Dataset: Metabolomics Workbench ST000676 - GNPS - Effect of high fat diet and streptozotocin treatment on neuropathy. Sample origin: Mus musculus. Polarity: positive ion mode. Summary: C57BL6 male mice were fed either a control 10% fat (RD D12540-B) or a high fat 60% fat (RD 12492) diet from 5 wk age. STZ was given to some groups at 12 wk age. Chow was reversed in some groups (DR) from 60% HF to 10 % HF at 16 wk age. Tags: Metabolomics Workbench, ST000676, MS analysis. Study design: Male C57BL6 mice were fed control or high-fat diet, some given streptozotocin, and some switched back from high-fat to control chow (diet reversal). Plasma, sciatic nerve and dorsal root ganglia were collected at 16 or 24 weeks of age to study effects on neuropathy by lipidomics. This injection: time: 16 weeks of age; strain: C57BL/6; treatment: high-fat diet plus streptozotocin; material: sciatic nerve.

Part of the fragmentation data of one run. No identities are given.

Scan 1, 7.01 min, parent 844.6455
184.0727 5
352.2835 1
659.5952 100
703.5626 2
786.5983 40

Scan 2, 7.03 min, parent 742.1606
184.0747 8
252.2612 1
264.2653 16
278.2793 4
544.5288 13
562.5475 42
580.5675 5
600.5287 5
601.4944 4
601.5209 34
601.5581 3
603.5286 5
627.5175 7
627.5424 13
724.6060 100
725.5200 11

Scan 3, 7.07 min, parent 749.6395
184.0729 22
185.0754 4
285.2416 4
286.2433 3
313.2732 56
314.2773 48
341.3040 4
342.3072 4
551.5014 22
552.5049 100
569.5110 6
570.5155 26
608.5566 1
732.5637 5
747.1966 1

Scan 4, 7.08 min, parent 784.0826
146.9837 5
184.0739 100
262.2500 6
530.3220 5
578.5063 4
578.5359 7
586.5404 7
586.5651 12
600.5151 8
603.5959 6
604.5426 6
604.5660 19
627.5325 21
628.5380 9
642.5518 10
643.5477 5
724.5037 16
752.5671 7
760.5970 5
765.6100 6
766.6176 90
782.0812 5

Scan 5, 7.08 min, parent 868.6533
184.0736 10
683.5913 100
808.4962 2
810.5960 96

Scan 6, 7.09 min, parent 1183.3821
289.1506 6
402.2340 2
588.3105 2
614.3253 4
803.4028 3
831.0294 3
887.5712 4
937.1038 7
993.6456 7
1014.5582 2
1050.1851 8
1087.3370 8
1087.6624 4
1120.3534 39
1120.6881 10
1123.7258 8
1139.3606 5
1139.6965 3
1173.2488 11
1177.6990 10
1178.0298 3
1183.3767 100

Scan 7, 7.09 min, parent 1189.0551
289.1492 5
588.3064 3
614.3277 2
831.0333 2
887.5692 3
937.1003 5
937.5994 2
993.6450 6
1050.1926 7
1087.3395 8
1120.3536 32
1120.6841 9
1123.7145 4
1123.7439 2
1139.3582 6
1173.2538 9
1177.7012 9
1178.0405 2
1183.3789 100
1183.7131 26
1184.0476 5
1189.0503 11

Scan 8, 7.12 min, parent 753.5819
266.2856 2
279.2670 3
339.2878 7
340.2913 6
363.2874 22
364.2706 61
365.2642 30
389.3037 68
390.3061 100
391.2770 15
414.2734 4
415.2789 4
487.3011 2
512.3088 4
513.3077 6
611.5366 6
612.5396 69
735.5516 8
751.1627 2

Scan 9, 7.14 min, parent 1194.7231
260.1736 5
289.1577 6
563.2209 6
619.2820 6
675.3569 6
729.2711 10
731.4347 8
841.4034 5
843.5605 5
897.4491 7
899.5884 5
993.6501 7
1050.1869 14
1120.3497 29
1120.7029 5
1139.3595 9
1173.2461 10
1177.6934 7
1183.3823 100
1183.7158 23
1189.0579 6
1189.4083 9

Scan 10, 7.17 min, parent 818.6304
184.0727 49
633.5798 100
677.5557 2
760.5820 70

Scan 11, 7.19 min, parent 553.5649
252.2685 5
253.2715 5
264.2683 51
265.2717 54
270.2785 1
282.2791 7
283.2824 8
505.5165 5
517.5154 16
533.8254 1
534.5230 2
535.5263 100

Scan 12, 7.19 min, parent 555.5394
252.2824 1
253.2659 2
254.2714 2
255.2719 1
264.2694 14
265.2717 26
266.2748 19
267.2766 7
271.2850 2
282.2881 1
284.2843 4
507.5033 3
507.5314 4
519.5242 8
519.5690 2
535.5128 4
535.5403 6
536.5303 7
537.5345 100
555.5407 21

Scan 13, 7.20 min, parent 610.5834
59.0628 4
252.2664 8
264.2689 35
282.2807 4
310.3046 1
328.3187 2
562.5501 11
574.5558 31
575.4898 6
592.5641 100
593.5084 1
610.5788 56

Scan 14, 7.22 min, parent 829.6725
184.0732 16
185.0741 1
390.2860 1
631.6211 1
648.6238 2
667.6447 1
728.5351 1
728.5698 2
744.5984 1
746.5876 1
746.6208 1
770.5851 2
770.6121 2
771.6049 19
811.6492 1
811.6734 1
812.5020 1
827.0274 1
827.1147 1
829.6764 100

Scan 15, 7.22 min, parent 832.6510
184.0720 13
647.6197 1
652.5880 1
652.6057 3
670.6200 2
773.4918 1
774.5972 100
814.6526 5
832.6556 51

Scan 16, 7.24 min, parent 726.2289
95.0828 5
335.2378 10
335.2665 40
337.2552 6
337.2734 23
337.2915 6
339.2896 100
388.2380 10
388.2568 43
390.2665 14
390.2776 17
392.2760 10
392.3004 3
563.5294 17
585.5181 33
585.5424 19
682.4656 18
682.5128 14
683.4708 14
708.5141 5

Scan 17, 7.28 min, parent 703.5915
266.2816 5
267.2861 3
279.2664 5
280.2700 5
311.2566 13
312.2607 11
313.2726 32
314.2762 29
339.2881 92
340.2919 100
364.2599 54
365.2632 48
390.2755 18
391.2782 18
392.2902 7
393.2942 8
462.2947 7
463.2997 9
561.5232 7
562.5258 73
685.5328 12
701.3033 4

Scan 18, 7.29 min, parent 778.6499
292.2989 3
305.2829 2
358.3105 2
385.2727 3
386.2756 7
387.2830 8
388.0714 1
389.3036 100
390.2767 60
392.2904 4
393.2947 3
394.2970 2
415.3217 1
464.3120 2
512.3109 11
619.5434 1
637.5526 58
760.5588 6
776.0859 3

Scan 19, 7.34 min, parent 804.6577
184.0721 17
388.2595 31
389.3019 5
390.2779 12
415.3202 26
416.2947 5
417.3309 97
538.3275 3
540.3411 3
663.5652 46
746.6023 100
786.5920 2

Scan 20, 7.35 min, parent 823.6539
184.0730 100
185.0742 10
644.5899 5
682.5798 94
764.5832 5
765.6060 32
806.6447 24
820.9960 14

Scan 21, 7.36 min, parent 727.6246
287.2740 3
292.2974 5
305.2860 2
308.2903 5
337.2760 2
338.2825 7
339.2899 100
340.2893 13
388.2624 6
389.2652 5
390.2750 79
419.2491 3
444.2842 25
462.2953 22
464.2969 2
464.3178 2
569.5219 5
585.5168 3
586.5248 18
587.5388 74
710.5273 3
710.5572 12

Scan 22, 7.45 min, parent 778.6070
294.3138 3
307.2999 3
356.2944 1
361.2721 3
387.2887 100
389.3030 5
390.2760 2
392.2915 46
415.3207 1
418.3081 2
466.3297 2
510.2932 8
637.5533 39
760.5596 5
776.0999 1

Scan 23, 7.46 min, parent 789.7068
86.0980 4
125.0000 9
184.0724 100
184.8559 3
184.9613 6
185.0750 39
524.3678 4
525.3716 6
606.5507 3
787.0991 23

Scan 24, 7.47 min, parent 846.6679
184.0732 10
661.6091 25
788.6144 100

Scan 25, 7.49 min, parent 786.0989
86.0993 1
124.9999 3
184.0736 100
185.0784 2
264.2682 2
576.5643 1
588.5673 5
590.5807 1
605.6024 3
606.5775 8
623.6106 2
623.6370 1
767.6508 8
768.6373 28

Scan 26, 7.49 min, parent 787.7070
124.9992 3
184.0731 100
185.0766 3
264.2693 2
265.2715 2
577.5711 2
588.5695 2
589.5735 9
606.5807 2
607.5846 10
769.6396 34
785.1551 4

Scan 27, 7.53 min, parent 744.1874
184.0705 10
184.0798 21
339.2857 39
340.2962 27
341.2889 4
353.2972 7
353.3199 2
354.3018 17
404.2928 15
405.2962 20
602.5341 2
602.5491 8
602.5768 4
603.5352 100
603.5830 8
629.5427 10

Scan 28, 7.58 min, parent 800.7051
184.0733 28
185.0768 5
264.2690 2
282.2786 2
356.3498 2
602.5849 6
620.5952 56
638.6061 100
782.6489 11
798.1118 1

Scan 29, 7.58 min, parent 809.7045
262.2529 6
263.2565 4
264.2688 9
265.2719 5
599.5914 2
610.5908 2
611.5948 14
613.6066 2
628.5996 8
629.6052 44
646.6163 1
647.6158 7
750.5752 1
790.6517 2
791.6562 100

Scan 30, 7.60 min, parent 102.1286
53.0064 1
57.0738 1
58.0665 1
60.0476 100
60.0840 16
61.0693 2
84.0812 3
102.1282 70
